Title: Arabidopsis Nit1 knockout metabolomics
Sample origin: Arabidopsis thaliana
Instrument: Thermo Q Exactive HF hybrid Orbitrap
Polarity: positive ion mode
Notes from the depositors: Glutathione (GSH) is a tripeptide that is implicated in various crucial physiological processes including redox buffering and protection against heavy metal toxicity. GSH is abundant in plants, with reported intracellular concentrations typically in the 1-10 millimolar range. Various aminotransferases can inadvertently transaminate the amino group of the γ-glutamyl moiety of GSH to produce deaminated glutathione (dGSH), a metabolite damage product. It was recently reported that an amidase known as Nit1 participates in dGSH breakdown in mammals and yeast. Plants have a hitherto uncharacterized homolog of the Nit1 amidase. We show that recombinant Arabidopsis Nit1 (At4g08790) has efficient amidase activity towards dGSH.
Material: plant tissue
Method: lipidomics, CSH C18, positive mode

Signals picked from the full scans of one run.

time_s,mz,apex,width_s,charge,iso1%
526,862.618,6.7e5,3,1,69
526,367.336,5.6e5,3,1,26
527,279.153,8.7e5,4,-,-
528,680.599,1.1e6,4,1,53
528,722.703,7.6e5,4,1,64
528,1021.802,6.8e5,5,1,91
528,479.393,5.9e5,13,-,-
528,744.686,5.1e5,4,-,-
529,191.071,9.1e5,13,-,-
529,543.493,5.0e5,7,1,55
529,209.081,1.1e6,19,-,-
529,782.646,8.0e5,4,1,53
530,828.702,1.6e6,4,1,55
530,811.696,8.1e5,3,1,42
530,810.691,7.8e5,3,-,-
531,865.689,3.2e6,4,1,53
531,264.069,2.6e6,4,2,36
531,1082.311,2.4e6,4,1,98
531,860.734,2.2e6,4,1,81
531,1105.310,2.1e6,4,1,109
531,1081.310,1.9e6,4,-,-
531,264.319,1.7e6,3,2,25
531,1016.847,9.8e5,5,-,-
531,871.679,4.9e5,5,-,-
531,263.820,2.6e6,4,-,-
531,263.570,2.6e6,4,-,-
531,1125.379,1.7e6,3,1,94
531,263.829,1.7e6,4,-,-
531,264.078,1.6e6,3,2,33
531,263.579,1.5e6,4,-,-
531,1057.399,1.4e6,3,1,56
531,264.328,1.0e6,4,2,21
531,616.567,8.2e5,3,1,45
531,1055.469,8.0e5,3,1,88
532,1055.350,3.5e6,3,1,92
532,1124.377,1.2e6,3,-,-
532,163.133,1.9e6,15,-,-
532,1039.276,1.2e6,3,1,84
532,1042.275,7.1e5,4,1,69
532,214.102,1.4e6,9,-,-
534,141.001,4.4e6,24,1,7
535,806.628,7.9e5,3,1,60
535,713.585,6.5e5,4,1,45
535,167.034,5.4e5,5,-,-
535,704.635,3.7e6,6,1,51
535,397.383,1.8e6,4,1,35
535,708.630,1.4e6,3,1,56
535,599.504,6.9e5,4,-,-
535,913.669,6.3e5,4,1,66
535,920.770,6.0e5,3,1,53
535,409.384,5.4e5,4,1,35
535,279.141,4.7e5,14,-,-
536,764.635,6.2e5,5,1,55
536,882.734,5.3e5,4,1,71
538,504.515,5.5e5,4,1,44
539,214.102,1.3e6,11,-,-
539,214.106,5.7e5,37,-,-
540,413.267,2.7e6,18,1,27
540,940.798,2.3e6,3,1,61
540,1016.845,2.2e6,5,1,77
540,945.753,1.5e6,3,1,56
540,324.217,1.3e6,42,-,-
540,744.667,9.5e5,3,1,61
540,191.071,8.8e5,4,-,-
540,611.556,5.4e5,6,1,56
540,317.115,5.0e5,12,-,-
541,1022.803,8.7e5,6,1,40
541,216.923,6.3e5,30,-,-
543,1021.800,1.1e6,6,-,-
544,756.702,1.1e6,3,1,60
544,279.153,7.8e5,5,-,-
544,214.080,1.7e6,15,-,-
545,209.081,1.4e6,4,-,-
545,686.646,1.3e6,4,1,65
546,1115.302,8.0e5,4,1,79
546,1114.301,6.5e5,3,-,-
546,688.661,8.5e5,3,1,58
547,763.676,7.2e5,5,1,59
547,1043.841,4.8e5,5,1,61
547,758.681,4.7e5,3,1,66
548,273.258,6.9e5,5,1,18
548,214.074,6.5e5,19,-,-
548,177.164,6.6e5,4,-,-
549,395.368,1.3e6,4,1,43
549,189.164,1.1e6,4,-,-
549,259.242,1.0e6,4,-,-
549,744.667,9.8e5,4,1,60
549,599.556,7.2e5,4,1,59
549,353.321,5.0e5,3,-,-
549,196.180,3.9e6,4,2,17
549,805.662,2.5e6,5,1,65
549,196.186,2.5e6,4,2,14
549,196.431,2.3e6,4,-,-
549,409.383,1.8e6,4,1,36
549,545.509,1.7e6,4,1,47
549,341.321,1.7e6,4,1,32
549,196.436,1.5e6,4,-,-
549,811.745,1.5e6,4,1,59
549,741.617,1.5e6,2,1,30
549,217.195,1.5e6,4,1,14
549,477.446,1.4e6,4,1,33
549,327.305,1.3e6,4,1,35
549,149.133,1.3e6,4,-,-
549,439.394,1.2e6,3,-,-
549,191.180,1.1e6,4,1,10
549,449.415,1.1e6,4,1,39
549,421.383,1.0e6,4,1,39
549,613.572,1.0e6,3,1,32
549,205.195,1.0e6,3,-,-
549,350.255,9.3e5,50,1,14
549,381.352,8.7e5,4,-,-
549,667.618,8.3e5,4,1,49
549,847.648,8.2e5,5,1,55
549,203.180,8.1e5,4,-,-
549,268.300,7.9e5,4,-,-
549,531.493,6.9e5,4,-,-
549,163.148,6.8e5,4,-,-
549,245.227,6.8e5,4,-,-
549,463.430,6.7e5,4,1,48
549,231.211,6.7e5,3,-,-
549,257.227,6.6e5,4,-,-
549,285.258,6.3e5,5,-,-
549,196.174,5.7e5,3,-,-
549,339.305,5.7e5,4,-,-
549,304.211,5.6e5,3,-,-
549,313.289,4.9e5,2,-,-
549,135.117,6.7e5,4,-,-
549,271.242,5.8e5,4,-,-
549,137.133,4.9e5,3,-,-
550,994.331,1.8e6,4,1,86
550,865.637,6.2e5,3,-,-
551,550.593,1.0e6,4,1,36
551,159.031,9.3e5,56,-,-
552,864.633,6.5e5,4,-,-
553,226.952,7.3e5,41,-,-
553,216.923,5.9e5,7,-,-
553,324.217,8.5e5,5,1,19
553,413.267,2.0e6,4,1,30
554,131.163,2.4e6,9,-,-
554,214.080,1.2e6,5,-,-
555,654.619,6.2e5,6,-,-
555,1114.291,9.0e5,4,1,103
555,282.833,7.7e5,4,2,29
555,1199.395,5.6e5,4,-,-
556,125.591,2.8e6,4,-,-
556,125.480,2.7e6,4,3,32
556,1156.330,1.6e6,4,1,94
556,1129.434,1.3e6,3,1,91
556,282.583,1.2e6,4,2,34
556,282.084,1.1e6,4,-,-
556,125.699,4.6e6,4,-,-
556,125.810,2.5e6,4,-,-
556,125.369,2.4e6,3,-,-
556,282.574,2.2e6,4,2,37
556,282.324,2.2e6,4,-,-
556,282.074,1.9e6,4,-,-
556,782.718,1.5e6,5,1,49
556,282.823,1.4e6,4,2,30
556,282.334,1.3e6,4,-,-
556,1129.170,1.2e6,3,1,98
556,1129.506,5.9e5,2,1,103
556,126.032,5.2e5,3,-,-
556,1113.291,1.1e6,3,-,-
557,787.580,2.1e6,5,1,53
557,1181.327,2.0e6,4,1,62
557,1155.327,1.7e6,4,-,-
557,1179.328,1.5e6,4,1,101
557,829.565,8.0e5,4,1,70
557,1198.394,7.1e5,4,-,-
557,492.405,6.5e5,3,-,-
557,191.659,4.0e6,4,2,15
557,191.665,2.7e6,4,2,14
557,191.910,2.2e6,4,-,-
557,767.720,1.5e6,4,-,-
557,191.915,1.5e6,4,-,-
557,599.483,6.1e5,3,1,34
558,151.076,1.3e6,4,-,-
558,767.571,1.2e6,4,-,-
558,531.420,5.1e5,3,-,-
559,964.837,7.5e5,3,1,92
559,667.546,6.9e5,3,-,-
559,873.695,1.8e6,4,1,73
559,915.686,6.3e5,4,1,65
561,706.651,4.8e6,5,1,64
561,880.719,2.2e6,4,1,69
561,409.383,8.5e5,6,-,-
561,543.493,6.9e5,6,-,-
561,656.599,4.9e5,5,1,52
561,885.675,5.8e5,4,-,-
561,863.692,5.4e5,3,1,50
563,324.217,1.0e6,35,1,19
563,279.153,1.0e6,3,1,12
563,916.798,6.3e5,4,1,58
563,214.074,6.1e5,7,-,-
563,711.606,5.2e5,4,1,50
563,920.772,1.4e6,3,1,64
563,925.727,8.5e5,3,1,57
563,994.860,7.1e5,4,1,84
563,942.813,6.9e5,4,1,62
563,947.769,5.5e5,4,1,70
563,999.815,5.4e5,4,1,86
564,163.133,1.6e6,5,-,-
565,131.163,2.3e6,7,-,-
566,150.027,3.2e6,6,1,4
566,214.106,7.2e5,13,-,-
567,141.001,4.3e6,42,-,-
567,214.102,1.4e6,13,-,-
567,214.099,1.3e6,7,-,-
567,644.599,8.2e5,5,1,47
567,131.163,2.3e6,8,-,-
567,317.115,5.2e5,11,-,-
569,216.923,6.5e5,47,-,-
569,413.267,2.8e6,11,1,26
569,858.712,5.7e5,4,1,66
569,1190.319,4.8e5,3,1,70
571,163.133,1.8e6,6,1,10
572,214.074,6.9e5,14,-,-
572,994.860,5.7e5,6,1,79
572,687.681,3.3e6,3,1,54
572,704.708,1.3e6,3,1,52
572,214.102,1.3e6,7,-,-
573,150.027,3.2e6,7,-,-
573,727.674,2.3e6,5,1,50
574,1068.350,2.5e6,3,1,96
574,896.787,7.5e5,4,1,70
575,981.807,7.2e5,4,1,68
575,780.666,6.8e5,4,1,57
575,1016.845,4.4e6,4,1,74
575,1021.800,2.1e6,4,1,79
575,749.624,5.1e5,5,1,54
576,477.446,7.9e5,4,1,40
576,844.740,5.1e5,6,-,-
577,773.701,7.2e5,4,-,-
577,676.604,5.4e5,6,-,-
577,681.559,6.7e5,6,1,48
578,133.590,1.2e6,4,3,30
578,133.701,9.0e5,4,3,20
578,133.812,7.1e5,4,-,-
578,812.639,5.9e5,5,1,71
578,795.612,5.2e5,4,-,-
581,875.711,5.2e6,4,1,66
581,163.133,1.7e6,3,-,-
581,772.697,1.4e6,4,1,55
581,658.614,8.1e5,3,1,37
583,994.860,2.1e6,6,1,76
583,999.815,1.3e6,6,1,78
583,917.701,6.9e5,3,1,73
583,966.851,6.9e5,3,1,71
584,163.133,1.7e6,6,-,-
584,214.101,1.4e6,24,-,-
585,731.654,5.3e5,4,1,44
585,1008.876,4.7e5,6,1,69
588,927.742,5.1e6,5,1,63
588,708.667,1.0e6,4,1,59
590,857.752,1.4e6,4,-,-
590,858.756,1.4e6,4,1,36
590,966.828,7.3e5,4,1,73
590,970.844,6.2e5,4,1,64
591,817.759,1.4e6,4,1,74
591,834.786,6.2e5,4,1,69
591,163.133,1.7e6,4,-,-
592,682.651,2.6e6,8,1,54
592,673.593,6.3e5,6,-,-
592,680.622,5.7e5,14,-,-
592,688.610,4.7e5,5,1,32
593,812.729,3.3e6,4,1,63
593,545.509,1.9e6,4,1,31
593,209.081,1.6e6,3,-,-
593,160.076,1.3e6,3,1,15
593,191.071,1.1e6,13,-,-
593,687.607,9.8e5,6,-,-
593,817.685,9.0e5,3,1,59
593,992.878,8.0e5,12,1,62
593,997.836,5.5e5,4,1,91
595,1142.369,2.3e6,4,1,105
595,297.258,8.8e5,3,1,29
595,664.604,7.4e5,4,1,58
595,257.227,4.8e5,4,-,-
595,369.352,5.0e5,4,-,-
597,203.180,1.2e6,4,1,19
597,191.180,7.0e5,5,-,-
597,725.564,6.6e5,5,1,49
597,271.242,4.8e5,4,-,-
600,413.267,2.3e6,6,1,26
600,477.446,9.1e5,3,1,44
600,672.630,8.8e5,4,1,46
600,779.669,5.1e5,3,1,63
601,545.509,2.9e6,4,1,46
601,817.685,9.3e5,3,1,55
602,214.102,1.4e6,13,-,-
603,131.163,2.3e6,2,1,7
603,875.781,7.3e5,4,-,-
603,851.711,7.2e5,4,1,65
603,893.700,5.4e5,3,1,59
604,131.163,2.5e6,8,-,-
604,163.133,1.8e6,24,-,-
605,846.756,2.0e6,3,1,51
605,839.669,9.0e5,3,1,52
605,381.352,4.7e5,5,-,-
605,709.591,3.1e6,4,1,59
605,774.713,2.2e6,4,1,61
605,1010.891,6.8e5,5,1,85
605,942.850,5.3e5,2,1,78
605,710.682,5.1e5,3,1,65
605,425.802,5.0e5,3,-,-
606,687.609,8.4e5,3,1,43
606,968.865,5.3e5,5,1,91
607,683.575,4.1e6,4,1,47
607,299.274,7.0e5,4,-,-
607,203.180,6.8e5,4,1,15
607,1014.829,3.6e6,7,1,84
607,1022.891,1.6e6,5,1,76
607,1019.784,1.0e6,10,1,89
607,690.620,5.8e5,3,1,58
607,217.195,5.4e5,3,-,-
608,747.609,7.2e5,8,1,59
608,1027.847,6.7e5,6,1,92
608,1024.897,5.8e5,5,-,-
609,214.102,1.3e6,2,-,-
610,160.076,2.7e6,3,1,10
610,681.634,2.1e6,3,1,39
610,994.888,1.6e6,5,1,73
610,209.081,1.6e6,2,-,-
610,951.817,1.5e6,2,1,71
610,191.071,1.2e6,2,-,-
610,945.731,1.1e6,4,1,63
610,231.196,6.1e5,3,2,23
610,987.716,4.7e5,3,1,68
611,167.034,5.9e5,3,-,-
612,686.646,2.2e6,4,1,52
612,214.102,1.2e6,7,-,-
613,425.802,6.6e5,6,-,-
613,790.781,4.0e6,4,1,63
613,754.729,2.9e6,4,1,51
613,759.685,2.1e6,4,1,48
613,413.267,1.8e6,8,1,28
613,999.853,6.9e5,5,1,87
615,950.819,2.3e6,6,-,-
615,955.774,9.6e5,4,1,62
615,1000.812,6.2e5,3,1,43
616,999.808,8.7e5,4,-,-
616,749.624,6.3e5,5,-,-
617,994.855,2.4e6,4,1,74
617,675.609,8.2e5,5,-,-
617,676.612,5.8e5,3,1,26
618,175.148,6.7e5,4,-,-
618,279.177,4.8e5,65,-,-
618,400.394,4.8e5,5,-,-
619,214.100,1.3e6,12,-,-
619,173.160,7.7e5,4,-,-
619,736.698,6.2e5,4,1,67
619,299.274,6.0e5,6,-,-
619,1071.984,5.0e5,5,1,73
619,173.155,1.1e6,4,2,12
619,713.564,1.0e6,6,-,-
619,545.509,5.2e6,4,1,45
619,1000.850,4.0e6,3,1,79
619,710.682,9.4e5,3,1,53
619,161.133,8.2e5,4,-,-
619,243.211,7.5e5,4,-,-
619,173.406,6.2e5,4,-,-
620,845.716,1.6e6,4,1,82
620,297.258,9.3e5,4,1,24
620,147.117,7.2e5,4,-,-
620,1005.804,7.1e5,3,1,69
620,257.227,6.8e5,5,1,19
620,285.258,6.4e5,7,-,-
620,327.305,5.1e5,5,-,-
620,135.117,4.8e5,4,-,-
620,714.567,6.5e5,5,-,-
621,150.027,3.3e6,6,1,3
621,369.352,7.6e5,4,1,41
621,404.778,5.5e5,4,2,81
622,203.180,1.1e6,5,-,-
622,191.180,7.0e5,5,-,-
622,808.549,6.5e5,5,-,-
622,666.619,6.0e5,4,1,37
622,217.195,5.4e5,7,-,-
624,848.771,5.3e6,4,1,55
624,853.727,1.9e6,4,1,60
624,755.669,5.9e5,4,1,58
624,477.446,1.4e6,4,1,41
624,750.713,1.2e6,9,1,63
625,214.106,7.0e5,29,-,-
625,129.102,5.4e5,135,-,-
626,879.742,5.1e6,4,1,58
626,413.267,1.7e6,8,-,-
626,836.729,6.0e5,5,-,-
626,837.732,5.5e5,5,1,35
627,216.095,1.1e6,145,-,-
628,992.882,2.2e6,4,1,63
628,712.697,6.1e5,3,1,45
628,414.270,4.7e5,7,-,-
629,996.898,1.7e6,4,1,71
629,947.747,1.0e6,4,1,74
629,970.883,7.2e5,5,1,69
629,231.700,5.7e5,5,2,19
629,1010.914,5.0e5,4,1,59
630,711.607,1.6e6,5,1,55
630,776.729,5.8e5,4,1,66
